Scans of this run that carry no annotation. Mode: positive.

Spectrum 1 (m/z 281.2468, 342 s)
281.245 | 10000
255.275 | 3828
252.270 | 4399
193.163 | 4172
191.929 | 4399
179.178 | 4685
167.144 | 5830
155.137 | 3999
153.092 | 4172
123.116 | 4229
97.962 | 4856
93.067 | 4343
83.088 | 3999
81.067 | 3828

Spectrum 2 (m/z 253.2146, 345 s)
253.215 | 10000
237.222 | 7119
235.201 | 7119
217.197 | 6470
143.113 | 3750
139.112 | 3640
125.098 | 6846
121.097 | 3696
119.086 | 4131
109.063 | 3640
97.063 | 4456
95.086 | 5869
94.078 | 3967
93.071 | 3750

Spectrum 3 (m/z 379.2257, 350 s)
379.221 | 3293
337.111 | 1843
326.217 | 1868
323.160 | 2482
305.148 | 2727
249.088 | 5234
227.051 | 1868
223.142 | 2383
218.147 | 1843
176.020 | 2703
175.014 | 10000
150.062 | 2383
135.115 | 1990
133.065 | 2014

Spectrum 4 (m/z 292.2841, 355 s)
275.257 | 8728
247.203 | 6690
221.118 | 6126
215.164 | 4648
193.126 | 4717
189.087 | 5069
171.987 | 4648
163.106 | 5916
157.100 | 5280
143.083 | 4437
125.095 | 4927
107.068 | 10000
95.060 | 5000
89.061 | 4506

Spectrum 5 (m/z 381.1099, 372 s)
381.109 | 10000
379.234 | 1851
365.269 | 1393
363.310 | 2891
361.216 | 1434
322.312 | 1331
309.256 | 1476
277.217 | 1372
243.163 | 1331
195.123 | 2515
167.113 | 1289
134.064 | 1310
110.104 | 1310
109.032 | 1621

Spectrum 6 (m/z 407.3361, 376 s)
407.338 | 10000
391.271 | 3354
388.666 | 2358
367.194 | 2426
365.131 | 5415
334.235 | 2393
239.148 | 3188
177.112 | 4353
175.111 | 2393
160.119 | 3521
133.085 | 4219
130.075 | 2358
117.092 | 2292
89.060 | 3389

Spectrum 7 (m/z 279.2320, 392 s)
279.229 | 10000
261.219 | 3735
251.244 | 3921
233.223 | 2778
181.159 | 2871
181.125 | 3271
149.025 | 3518
139.117 | 2469
137.101 | 2625
121.098 | 4692
111.121 | 2808
109.102 | 2871
95.086 | 5522
83.092 | 2778

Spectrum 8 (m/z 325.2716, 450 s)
325.272 | 10000
315.231 | 359
309.276 | 314
277.215 | 521
269.190 | 349
265.158 | 334
245.229 | 541
237.221 | 329
180.158 | 359
161.132 | 314
147.082 | 359
139.112 | 354
131.091 | 314
95.088 | 359

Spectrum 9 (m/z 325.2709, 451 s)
325.271 | 10000
307.265 | 1326
307.197 | 798
269.145 | 760
267.130 | 847
193.157 | 859
179.148 | 786
153.084 | 920
149.141 | 871
121.104 | 834
109.098 | 859
97.100 | 748
95.087 | 786
91.055 | 1533

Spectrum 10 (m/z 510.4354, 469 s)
510.439 | 4211
508.356 | 3264
495.362 | 2290
494.416 | 4185
493.476 | 2473
493.411 | 10000
429.318 | 3369
347.225 | 2710
215.117 | 2211
177.112 | 3264
175.148 | 2236
161.102 | 2131
133.084 | 2131
109.097 | 2710

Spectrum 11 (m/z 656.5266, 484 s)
656.531 | 10000
654.460 | 3420
639.498 | 3914
618.469 | 2812
505.332 | 4407
357.771 | 2551
313.274 | 3159
233.178 | 5479
227.123 | 3188
177.114 | 4028
133.086 | 6201
127.149 | 3652
117.090 | 5015
115.074 | 5015

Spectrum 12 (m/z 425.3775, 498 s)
425.373 | 9893
423.308 | 6899
408.334 | 4758
407.370 | 8555
379.214 | 5132
349.174 | 4170
310.306 | 3958
293.120 | 6045
243.173 | 4065
205.195 | 8447
195.112 | 4011
180.987 | 10000
175.147 | 6685
106.989 | 4170

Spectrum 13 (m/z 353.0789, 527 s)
353.074 | 6616
351.216 | 10000
351.169 | 3345
335.199 | 1896
331.313 | 2454
314.303 | 2156
268.134 | 2194
259.161 | 1970
228.127 | 1970
215.239 | 2045
198.766 | 1821
151.098 | 2379
127.109 | 2490
127.073 | 1934

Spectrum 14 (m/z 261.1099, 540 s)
261.111 | 10000
259.165 | 777
255.743 | 812
228.167 | 881
228.131 | 967
227.180 | 898
225.228 | 812
224.909 | 881
207.137 | 1019
193.016 | 1019
183.143 | 916
173.136 | 812
144.074 | 864
80.946 | 795

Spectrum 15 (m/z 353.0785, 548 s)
353.076 | 5244
351.214 | 10000
351.180 | 3606
351.137 | 2827
335.221 | 2090
334.304 | 2172
309.207 | 2131
299.216 | 2583
235.195 | 2952
232.872 | 1926
231.197 | 2213
186.936 | 2008
102.061 | 2747
75.932 | 2910

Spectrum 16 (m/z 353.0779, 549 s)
353.079 | 2032
351.214 | 10000
351.132 | 2197
349.982 | 1841
333.201 | 2170
323.984 | 1731
309.061 | 1538
294.131 | 1621
252.154 | 1758
217.084 | 1538
173.157 | 1786
140.881 | 1731
115.111 | 1648
97.065 | 1841

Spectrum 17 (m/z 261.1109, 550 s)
261.109 | 10000
236.951 | 614
234.848 | 1381
220.117 | 690
220.055 | 1125
191.976 | 793
189.120 | 742
181.179 | 1049
143.117 | 1765
137.135 | 1432
133.099 | 1406
127.984 | 153
121.106 | 1534

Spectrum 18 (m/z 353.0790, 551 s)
353.082 | 10000
351.259 | 5029
351.212 | 8687
313.286 | 3333
308.188 | 3005
270.183 | 2788
255.889 | 3169
217.078 | 3496
209.096 | 3279
151.099 | 3389
149.109 | 2952
126.089 | 3662
115.111 | 2842
113.143 | 3115

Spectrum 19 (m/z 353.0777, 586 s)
353.078 | 2433
351.303 | 967
351.214 | 10000
351.173 | 1450
351.128 | 933
341.198 | 1017
265.154 | 983
255.123 | 1000
220.985 | 967
216.922 | 1000
123.113 | 1000
116.120 | 1150
115.115 | 933
90.975 | 967

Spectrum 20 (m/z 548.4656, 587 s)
548.464 | 6274
546.467 | 315
545.419 | 470
534.501 | 323
338.107 | 507
337.106 | 1888
299.275 | 568
298.272 | 941
288.251 | 454
271.244 | 977
270.243 | 10000
233.074 | 307

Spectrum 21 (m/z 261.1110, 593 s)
261.109 | 10000
259.149 | 2148
246.164 | 2644
243.179 | 2561
241.110 | 1942
227.162 | 2438
219.165 | 1694
219.074 | 1570
204.130 | 2231
173.924 | 2561
162.105 | 2273
151.111 | 2356
147.120 | 1653
123.089 | 2935

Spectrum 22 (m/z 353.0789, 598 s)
353.079 | 10000
351.216 | 919
351.171 | 1016
331.212 | 968
314.850 | 1032
230.169 | 1467
230.144 | 1646
198.985 | 984
188.129 | 1371
174.069 | 1000
164.080 | 1016
158.967 | 968
152.095 | 1000
145.042 | 936

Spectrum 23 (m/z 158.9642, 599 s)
154.994 | 2080
147.992 | 2159
144.053 | 2000
141.960 | 10000
135.967 | 4761
131.975 | 2159
131.952 | 1880
118.950 | 2561
117.955 | 2561
116.975 | 2639
115.965 | 3081
113.966 | 5918
97.968 | 4160
82.078 | 2920

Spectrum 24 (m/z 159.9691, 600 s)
159.968 | 10000
148.978 | 1021
148.963 | 1090
141.091 | 1142
131.972 | 2976
130.967 | 1090
124.953 | 1072
118.949 | 1384
113.981 | 1038
113.963 | 5068
104.981 | 1003
97.968 | 2024
90.976 | 1003
84.956 | 1471

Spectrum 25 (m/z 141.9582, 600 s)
141.961 | 10000
139.990 | 4694
131.971 | 5919
126.968 | 6736
125.973 | 5715
120.106 | 6328
118.939 | 8062
113.979 | 6328
101.075 | 5306
97.970 | 5000
90.948 | 6736
88.929 | 4694
87.946 | 7449
84.963 | 6532

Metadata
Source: Homo sapiens
MS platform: maXis
Preparation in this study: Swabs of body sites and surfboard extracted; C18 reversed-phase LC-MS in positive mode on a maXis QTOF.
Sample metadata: method: C18 reversed phase, positive mode, maXis; material: skin swab: Naval
Project: Surferbiome Ireland
